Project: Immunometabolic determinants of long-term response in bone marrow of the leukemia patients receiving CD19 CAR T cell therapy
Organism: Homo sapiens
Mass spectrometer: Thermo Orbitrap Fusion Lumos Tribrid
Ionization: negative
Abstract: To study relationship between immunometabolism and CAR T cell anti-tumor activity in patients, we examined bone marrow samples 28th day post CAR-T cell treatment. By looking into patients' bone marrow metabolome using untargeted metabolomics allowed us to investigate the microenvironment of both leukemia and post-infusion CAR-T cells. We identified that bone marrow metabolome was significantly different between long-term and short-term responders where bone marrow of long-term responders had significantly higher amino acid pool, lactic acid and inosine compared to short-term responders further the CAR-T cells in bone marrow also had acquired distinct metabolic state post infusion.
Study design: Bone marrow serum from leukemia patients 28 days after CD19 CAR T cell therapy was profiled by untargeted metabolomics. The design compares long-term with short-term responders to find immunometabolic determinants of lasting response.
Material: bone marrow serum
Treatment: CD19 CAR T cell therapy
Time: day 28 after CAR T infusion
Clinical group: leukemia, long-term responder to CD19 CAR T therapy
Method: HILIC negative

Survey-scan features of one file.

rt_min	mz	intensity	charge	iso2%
5.87	239.905	3.1e5	-	-
5.87	213.017	3.0e5	-	-
5.87	170.833	2.7e5	-	-
5.87	227.044	2.7e5	-	-
5.87	188.035	2.5e5	-	-
5.87	162.843	2.3e5	-	-
5.87	163.040	2.2e5	-	-
5.87	164.839	2.2e5	-	-
5.87	223.029	2.2e5	-	-
5.87	225.026	2.0e5	-	-
5.87	199.038	1.9e5	1	23
5.87	173.004	1.7e5	-	-
5.87	168.836	1.6e5	-	-
5.87	172.830	1.6e5	-	-
5.87	201.802	1.6e5	-	-
5.87	329.153	1.5e5	-	-
5.87	169.834	1.5e5	-	-
5.87	138.890	1.4e5	-	-
5.87	195.045	1.4e5	-	-
5.87	514.303	1.3e5	1	-
5.87	167.837	1.3e5	-	-
5.87	166.835	1.2e5	-	-
5.87	225.052	1.1e5	-	-
5.87	215.033	1.1e5	-	-
5.87	152.884	1.1e5	-	-
5.87	226.996	1.1e5	-	-
5.87	371.105	1.1e5	-	-
5.87	192.030	1.1e5	-	-
5.87	217.028	9.9e4	-	-
5.87	150.887	9.5e4	-	-
5.87	220.971	9.4e4	-	-
5.87	193.815	9.3e4	-	-
5.87	200.033	9.2e4	-	-
5.87	214.996	8.8e4	-	-
5.87	229.041	8.5e4	-	-
5.87	215.014	7.8e4	-	-
5.87	148.040	7.6e4	-	-
5.87	110.899	7.5e4	-	-
5.87	154.869	7.4e4	-	-
5.87	202.030	7.0e4	-	-
5.87	171.832	6.9e4	-	-
5.87	185.022	6.9e4	-	-
5.88	94.925	1.0e6	-	-
5.88	128.999	3.3e5	-	-
5.88	146.867	3.2e5	-	-
5.88	144.870	3.1e5	-	-
5.88	465.250	2.9e5	1	-
5.88	130.996	2.1e5	-	-
5.88	96.922	1.8e5	-	-
5.88	241.903	1.7e5	-	-
5.88	328.162	1.6e5	-	-
5.88	108.902	1.1e5	-	-
5.88	148.864	8.9e4	-	-
5.88	219.855	6.5e4	-	-
5.89	263.889	1.3e5	-	-
5.89	116.010	1.2e5	-	-
5.89	303.050	8.1e4	-	-
5.89	96.970	6.9e4	-	-
5.90	255.822	9.1e5	-	-
5.90	257.819	8.4e5	-	-
5.90	267.073	4.8e5	1	-
5.90	309.101	3.4e5	-	-
5.90	259.816	2.9e5	-	-
5.90	219.845	1.4e5	-	-
5.90	221.842	8.8e4	-	-
5.90	288.620	7.3e4	2	-
5.91	70.946	4.0e5	-	-
5.91	158.082	1.8e5	-	-
5.92	73.029	6.4e5	-	-
5.92	166.132	5.6e5	1	-
5.94	139.985	2.3e5	-	-
5.99	497.276	4.6e5	1	-
5.99	361.151	2.4e5	1	-
5.99	170.082	2.4e5	1	-
6.02	70.946	5.7e5	-	-
6.02	87.973	3.5e5	-	-
6.02	144.067	7.2e4	-	-
6.04	197.973	1.1e5	-	-
6.04	144.970	1.1e5	-	-
6.04	108.920	8.1e4	-	-
6.05	72.943	5.6e5	-	-
6.05	87.973	3.9e5	-	-
6.05	140.976	3.4e5	-	-
6.05	142.973	3.3e5	-	-
6.05	193.979	1.7e5	-	-
6.06	70.946	6.6e5	-	-
6.06	75.009	4.6e5	-	-
6.06	89.970	2.8e5	-	-
6.06	195.976	2.2e5	-	-
6.06	123.949	1.3e5	-	-
6.06	74.940	1.2e5	-	-
6.06	106.923	8.0e4	-	-
6.07	125.946	1.2e5	-	-
6.09	75.009	6.5e5	1	-
6.09	121.044	4.8e5	1	-
6.09	121.078	1.6e5	-	-
6.10	129.056	5.8e5	1	-
6.11	156.912	1.9e5	-	-
6.11	132.868	1.6e5	-	-
6.11	133.051	1.1e5	-	-
